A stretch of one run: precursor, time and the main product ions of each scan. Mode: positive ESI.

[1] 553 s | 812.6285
115.1114	22
117.0916	16
135.1138	9
142.0955	8
157.1243	10
173.1526	16
174.1571	17
214.1490	9
231.1983	9
233.1752	13
254.8720	10
255.2339	10
260.2322	9
282.8562	8
283.2551	22
284.2623	19
285.2588	10
299.2405	9
365.1396	11
389.2885	9
455.8334	10
503.3693	9
519.3699	9
598.5546	10
670.4484	8
726.8237	9
796.5966	8
797.4442	10
797.6287	9
808.5902	12
808.9726	9
809.6100	95
810.1149	100
810.5397	12
810.6188	50
811.1034	13

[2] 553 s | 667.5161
115.1119	14
117.0899	10
173.1533	17
174.1565	6
175.1331	7
211.1369	4
231.1961	7
233.1702	8
270.2209	4
289.2383	5
311.2936	5
356.7906	5
394.7961	4
553.3517	4
561.3996	4
655.9969	21
656.4969	23
656.9940	6
658.4766	12
658.9778	5
664.5093	100
664.7980	5
665.0130	87
665.5127	73
666.0129	16

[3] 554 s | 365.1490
129.9897	100
243.0909	87
288.0596	87
325.1929	96
328.2187	87
348.2874	100
351.2136	100

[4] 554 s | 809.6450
101.0968	39
115.1133	97
117.0895	36
118.0907	31
137.1040	33
151.0584	33
151.0926	31
173.1538	50
174.1561	75
175.1384	36
177.1115	41
210.1731	34
231.1972	56
233.1741	78
283.2623	100
289.2362	48
327.2864	31
327.7632	34
330.1630	36
337.1137	52
353.2360	31
373.3064	31
390.8792	31
429.2860	47
444.4239	39
446.3058	37
482.3566	31
525.8743	37
613.3416	36
652.5367	33
671.8961	42
801.1191	33
807.0742	33
807.5276	34

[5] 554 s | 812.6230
115.1128	8
117.0918	31
173.1542	18
174.1605	15
175.1334	25
191.1622	9
215.1424	11
227.1987	9
231.1974	16
232.1972	14
265.8527	9
271.2055	8
283.2653	15
284.2769	8
298.7320	11
327.2541	9
365.1372	20
399.2368	8
441.3152	8
446.3246	9
473.8318	8
505.7097	9
574.3165	9
593.4459	9
793.3571	10
796.5488	8
801.5912	12
802.1021	13
804.5740	8
807.1251	8
809.6146	63
809.6768	25
809.9969	9
810.1146	100
810.6177	70
811.1075	30

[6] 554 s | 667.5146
115.1119	11
117.0910	6
173.1552	8
174.1575	3
175.1338	3
231.1935	3
232.1999	3
233.1732	7
289.2341	4
309.2292	2
655.9975	8
656.4952	12
656.9994	6
657.5041	4
658.4705	5
664.5114	100
665.0123	84
665.5143	43
665.6071	2
666.0135	13

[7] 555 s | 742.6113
94.0626	9
95.0839	12
106.0333	9
121.1020	7
125.0589	7
135.1116	7
157.0123	7
188.9695	8
217.1945	8
220.2111	7
238.1247	9
250.2529	20
260.8133	7
262.2549	48
263.2596	21
264.2666	12
267.1964	8
272.2083	9
280.2663	17
283.2678	10
328.1935	9
363.1810	7
423.2356	7
540.3802	9
544.5075	21
545.5119	11
546.5020	7
548.7872	9
562.5190	71
563.5246	17
599.8856	8
643.4875	7
670.4745	9
724.5752	100
725.5750	21
726.5844	16

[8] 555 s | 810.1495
103.0754	16
115.1109	37
117.0889	19
173.1517	100
174.1598	19
175.1341	20
209.1569	20
231.1984	34
232.1990	36
233.1735	34
279.2267	17
283.2633	64
327.2145	19
327.7686	19
329.2641	17
340.1980	18
365.1378	33
444.2981	20
466.3958	17
474.2430	17
517.3197	20
643.8003	20
668.9516	22
797.9501	18
801.6104	19
806.5399	17
807.5510	29
807.5883	24

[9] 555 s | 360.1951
105.0332	47
107.9685	17
123.9453	9
158.9615	8
163.0749	100
164.0781	24
165.0789	9
305.1820	8
357.2681	8
358.2985	7

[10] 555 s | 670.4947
115.1109	6
117.0902	3
173.1541	9
214.1532	4
231.1943	5
301.2190	4
311.2238	3
311.2939	3
369.2735	3
371.2473	2
397.2293	3
428.3103	2
429.2792	4
486.3563	2
658.4731	5
658.9734	5
659.4721	4
659.9832	2
665.3736	3
666.9886	82
667.4902	100
667.9932	52
668.1548	3
668.4964	16

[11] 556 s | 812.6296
115.0746	8
115.1144	14
117.0901	15
173.1539	37
175.1264	14
231.1973	11
233.1685	18
259.2069	8
283.2617	10
319.2825	8
321.3178	10
325.2823	7
327.2143	7
330.2350	7
349.2599	7
407.2974	7
427.3107	7
486.3468	8
487.3221	7
545.3710	11
586.8624	9
607.4567	7
667.2552	8
687.9457	8
757.8940	7
766.6272	8
777.6154	7
793.5750	7
799.5790	9
808.6107	8
809.6146	100
809.7588	8
809.8380	7
810.1191	100
810.6169	49
811.1097	27

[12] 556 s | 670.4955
115.1106	5
173.1521	7
214.1571	3
272.7007	2
429.2926	2
485.3459	2
487.3266	2
658.4696	2
658.9745	4
659.4786	3
666.5269	2
666.9894	77
667.2304	2
667.4890	100
667.9920	50
668.4957	17
668.9946	9

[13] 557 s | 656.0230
115.1110	33
117.0913	18
173.1533	100
174.1572	12
175.1349	12
191.1621	8
214.1555	10
231.1945	41
233.1731	21
241.2067	15
243.1729	13
250.2009	8
269.7184	26
270.2179	14
289.2384	15
291.2132	14
298.7396	25
299.2421	21
301.2231	12
301.7173	10
307.2391	8
309.2779	23
327.7634	17
328.2609	26
330.2409	8
337.1013	9
347.2768	9
356.7808	12
359.2507	10
386.3036	11
414.8276	11
415.3091	8
422.3535	8
453.8532	10
653.5087	8
654.5121	10

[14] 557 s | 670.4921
115.1124	3
173.1549	4
231.1934	3
243.1752	5
272.6978	2
658.9726	3
659.4781	3
666.9882	100
667.4893	93
667.9893	58
668.4905	13
668.9908	4

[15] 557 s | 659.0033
115.1117	62
117.0913	25
173.1538	100
174.1560	11
175.1323	35
185.1326	15
214.1545	15
231.1950	49
232.1959	17
233.1743	18
241.2005	15
243.1764	30
269.7225	25
270.2252	15
272.1980	26
289.2402	22
290.2478	13
298.7382	15
299.2349	14
309.2771	33
327.7644	22
328.2672	12
330.2403	12
356.7889	12
359.2570	13
387.2663	13
388.7807	13
405.3315	15
423.3293	16
424.3292	12
463.3598	10
602.4345	13
655.9968	70
656.4996	87
656.9984	56
657.4999	30

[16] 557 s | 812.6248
98.1007	6
102.0705	6
115.1114	12
116.0749	6
117.0933	19
147.1136	6
173.1532	26
231.1944	11
242.1853	5
365.1323	19
388.3045	6
445.3099	5
499.3327	10
499.3900	7
501.3489	5
512.6631	6
601.4228	7
791.5523	6
793.0036	6
801.0694	6
801.6014	7
804.0861	5
809.2325	6
809.6116	80
809.6885	13
810.1177	100
810.5417	6
810.6234	46
810.9981	6
811.1145	20

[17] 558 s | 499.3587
111.1209	70
123.1209	65
133.0901	52
175.0126	100
310.1337	50
311.3008	57
323.3239	48
363.2983	55
369.7843	52
385.2352	52
459.3464	70
476.8528	70
479.8053	57
485.4133	50
491.3360	57
496.3804	42
497.4086	35

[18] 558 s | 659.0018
115.1113	49
117.0904	43
173.1526	89
185.1308	12
214.1559	24
231.1943	54
233.1739	25
241.1956	10
243.1747	13
269.7214	23
270.2195	9
272.1954	15
284.8190	9
289.2384	12
291.2148	11
298.7384	19
299.2433	13
301.2156	12
309.2315	11
309.2751	17
327.7561	10
347.2747	22
369.2610	15
385.8014	9
387.3258	11
401.2310	9
405.3224	18
417.8007	11
423.3499	10
424.3341	10
543.3756	10
655.9963	84
656.4969	100
657.0005	36
657.3751	9
657.4987	22

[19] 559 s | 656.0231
115.1108	37
117.0896	48
173.1535	100
174.1594	9
175.1336	16
231.1980	35
232.1981	22
233.1744	38
241.1999	12
243.1771	23
250.2054	10
251.1914	15
269.7191	58
270.2195	14
272.1950	13
289.2375	16
290.2399	9
291.2191	13
298.7415	20
299.2404	24
301.2204	15
307.7447	17
308.2410	10
309.2198	10
327.7598	21
328.2556	13
330.2411	12
356.7808	12
357.2800	23
365.7871	12
385.8052	11
405.3239	14
411.3606	13
453.8406	10
455.3285	10
487.3199	12

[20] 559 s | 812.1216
115.1114	20
117.0899	16
159.1444	4
173.1541	16
174.1577	4
176.1323	4
185.1315	5
227.1959	4
231.1946	10
233.1717	4
236.1834	5
245.1710	4
269.7194	4
283.2603	11
284.2601	5
289.2417	5
298.7475	4
299.2337	4
305.1714	4
309.2768	5
310.2808	4
371.2309	6
394.8037	4
499.3468	8
500.3432	6
646.5183	4
647.4675	4
665.4180	4
686.9501	4
784.7839	4
809.6149	100
810.1168	89
810.6176	47

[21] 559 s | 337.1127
139.9940	95
151.0950	95
290.8398	95
322.3130	100
335.2149	77

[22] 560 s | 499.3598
107.9663	81
116.0899	81
141.1207	81
151.0192	81
163.0710	88
175.0194	69
239.2382	100
252.1559	85
257.2466	58
269.8654	58
277.9225	77
283.1758	54
284.8090	77
285.2554	73
287.1895	92
315.1794	65
335.1743	81
369.8149	77
377.3003	77
386.7782	81
397.3242	81
449.4168	81
452.3543	65
481.3874	77
496.4103	54
497.3894	54

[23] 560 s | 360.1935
105.0314	26
106.0344	14
107.9694	7
162.7944	6
163.0754	100
163.1294	6
164.0788	13
165.0791	6
288.1674	7
358.2343	6

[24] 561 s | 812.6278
115.1125	23
116.1168	6
117.0929	11
173.1528	21
185.1299	6
203.1593	6
227.2138	6
231.1953	9
233.1870	6
261.2242	6
283.2722	7
289.2338	7
290.2394	6
298.7455	11
341.1996	6
357.7678	7
365.1339	12
414.8190	12
424.3240	7
427.3029	10
445.3093	9
453.1208	5
553.7115	6
744.3862	6
803.1417	7
805.0811	6
808.0398	6
808.6864	18
809.2756	7
809.6154	98
810.0438	5
810.1141	100
810.6138	56
811.1146	34

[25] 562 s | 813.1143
101.0959	10
102.1008	8
115.1137	23
117.0905	27
118.0972	9
173.1537	39
223.2099	8
231.1920	15
233.1784	10
247.1300	13
267.2777	10
269.7178	10
289.2301	16
291.2190	9
292.2080	11
298.7388	11
336.7633	9
365.1368	51
366.1384	17
417.3134	8
601.4106	8
794.5390	8
801.0250	9
809.6146	84
810.1108	100
810.2872	12
810.6190	83
811.1179	34
811.3611	8
811.5471	19

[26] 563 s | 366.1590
129.9868	100
135.0815	71
192.9449	61
223.0911	84
243.1051	74

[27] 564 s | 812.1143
101.0908	7
109.0994	7
115.1105	26
117.0899	20
149.1002	7
173.1516	19
175.1340	7
183.2144	7
199.1750	7
204.1610	7
231.1910	11
232.1949	11
233.1766	11
251.1815	7
262.2022	9
269.7244	8
278.7187	8
283.2609	12
284.2680	7
298.7427	9
365.1362	23
366.1399	23
367.1411	10
421.2543	7
465.3403	9
466.2972	8
503.3580	7
770.0191	8
808.6905	16
809.6130	92
809.8638	7
810.1191	100
810.3907	11

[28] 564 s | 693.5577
115.0801	17
115.1116	39
116.1135	20
117.0925	24
133.0993	15
173.1545	100
175.1536	14
195.1133	17
217.0801	15
231.1929	20
269.7112	14
272.2088	16
308.2425	15
360.8488	15
395.8079	15
526.8184	15
529.8070	14
540.9025	14
623.4570	15
637.2839	15
685.0178	28
685.5208	32
687.4946	20
690.5286	18
690.8014	15
691.1463	17
691.4585	15
691.5010	28
691.6065	17
692.0076	22

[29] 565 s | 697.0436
115.0789	7
115.1118	8
117.0894	13
133.0819	7
173.1554	12
175.1615	6
232.1960	7
233.1729	17
252.2697	8
353.0677	6
357.2455	6
359.2700	7
411.3602	6
496.2623	6
523.4014	6
675.4896	7
682.4866	6
685.0194	13
685.5124	10
686.5179	8
687.5012	10
687.9981	9
693.3486	6
693.5296	71
694.0318	100
694.1526	6
694.5325	60
695.0258	21
695.5410	18

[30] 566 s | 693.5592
115.0745	30
115.1121	43
117.0920	86
155.8063	17
173.1536	100
174.1566	24
175.1315	57
231.1625	19
231.1975	20
232.1918	19
233.1767	29
251.1877	24
255.2331	18
299.2373	17
327.7713	19
365.7887	17
429.2860	17
523.7637	17
655.9948	17
685.0258	85
685.5180	70
686.0172	30
687.4906	33
687.9944	20
690.1335	17
691.5010	30

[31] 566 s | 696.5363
101.0960	4
115.1122	12
117.0905	8
141.1128	4
173.1524	17
175.1318	4
192.9476	3
214.1579	4
233.1743	6
269.7177	12
298.7370	5
301.2112	5
309.2225	4
319.2437	4
331.2006	4
365.3021	3
371.2502	7
407.3071	3
487.3168	4
685.0197	13
685.5174	7
687.4968	4
688.4938	4
689.4905	4
693.1968	4
693.5317	97
694.0325	100
694.2065	4
694.5352	60
694.6581	4

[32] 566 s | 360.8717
105.0336	19
107.9670	6
109.0662	6
135.0422	6
163.0760	100
164.0767	15
192.9411	14
226.9533	4
343.1549	10

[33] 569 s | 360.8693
105.0359	16
106.0341	5
107.9698	6
123.9364	5
163.0750	100
164.0766	11
165.0867	5
191.9079	7
192.9439	5
227.1420	7
343.1534	20

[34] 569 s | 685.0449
107.1046	16
115.1123	46
117.0914	38
173.1546	100
203.1595	15
231.1982	14
233.1763	48
242.1948	16
257.1722	15
269.7232	26
270.2193	14
271.1990	14
272.2093	15
289.2374	33
291.2155	37
298.7403	47
299.2383	28
308.2462	14
327.7606	34
328.2692	42
330.2390	17
356.7834	35
357.7809	29
385.7938	18
386.7902	15
388.2775	15
407.2978	18
444.3424	15
481.8809	14
501.8838	14
514.3667	14
520.9075	15
533.9017	19
542.3973	15
681.5686	14
683.5311	21

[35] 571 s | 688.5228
115.1112	45
117.0910	36
173.1543	89
174.1545	18
175.1346	17
185.1313	18
190.9012	16
231.1968	54
232.1969	21
233.1754	24
249.2034	16
261.7066	10
269.7177	30
272.1996	18
272.6951	16
289.2388	24
291.2128	13
298.7314	29
299.7439	12
327.7651	16
330.2445	15
348.2799	13
366.2957	18
369.2646	13
370.7984	12
443.8456	11
472.8603	14
485.3463	12
504.3559	14
596.4768	11
685.0166	86
685.4352	17
685.5199	100
686.0202	40
686.5156	18
686.5933	12

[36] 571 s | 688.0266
115.1119	53
116.1164	13
117.0929	34
125.0612	9
173.1542	82
174.1581	11
175.1328	16
185.1355	16
214.1587	10
231.1960	43
233.1791	29
243.1787	13
255.2285	12
269.7178	14
270.2210	14
272.1967	15
272.7007	14
289.2401	16
298.7444	25
299.2445	14
301.2175	23
327.7584	12
347.2774	17
356.7867	13
357.2946	14
359.2589	12
414.8259	20
485.3393	10
503.3475	10
538.4502	10
684.5193	9
685.0195	100
685.4524	22
685.5141	67
686.0256	55
686.5178	23

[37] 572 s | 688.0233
115.1124	38
117.0917	48
159.1360	12
173.1540	82
174.1560	20
175.1328	35
195.1217	11
231.1946	43
233.1755	33
247.1832	14
269.7178	45
289.2354	16
290.2310	18
298.7368	54
301.2187	19
326.2730	11
327.7634	24
347.2805	15
348.2895	14
349.2607	16
356.7785	15
359.2577	15
359.7565	12
365.1320	21
366.2851	12
369.2607	18
371.1125	13
388.2796	21
417.3054	12
502.8793	13
612.4824	12
638.7406	12
685.0170	95
685.4421	22
685.5170	100
686.0206	75

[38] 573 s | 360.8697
105.0338	20
106.0374	7
106.9463	5
107.9671	6
120.0018	6
139.9118	6
145.9657	6
163.0756	100
164.0768	13
165.0779	6
172.1200	6
192.9442	4
217.0451	5
343.1527	19
344.1470	4
359.2288	4

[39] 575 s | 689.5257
115.1117	49
117.0898	24
133.0878	16
145.1213	9
159.1422	13
173.1540	100
175.1315	35
176.1374	10
193.1437	11
214.1582	21
231.1970	44
232.1895	16
233.1753	28
243.1827	15
249.2047	15
255.2314	13
269.7186	37
270.2195	15
283.2626	15
289.2369	17
298.7397	32
299.2444	16
308.2439	10
327.7641	26
347.2783	19
349.2567	13
369.2551	11
403.2631	10
405.3210	17
407.3147	11
482.3678	10
521.4089	10
554.4243	10
654.5115	11
685.0143	13
685.5238	13

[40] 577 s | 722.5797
117.0903	17
133.0878	18
141.0901	18
141.1125	17
143.0879	18
173.1523	45
231.2009	19
240.2370	17
283.2641	45
284.2643	48
289.2449	17
301.0662	18
307.2581	48
337.1099	22
358.2494	17
361.9240	21
369.3525	21
412.8939	18
414.2808	22
467.8222	20
616.9016	18
639.6968	18
645.2637	21
683.9520	19
686.6584	20
714.0500	23
714.5322	22
718.0387	24
718.9980	20
719.4668	23
719.6380	27
720.6359	100

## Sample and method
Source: Homo sapiens
Acquired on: maXis
Sample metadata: material: skin swab
Title: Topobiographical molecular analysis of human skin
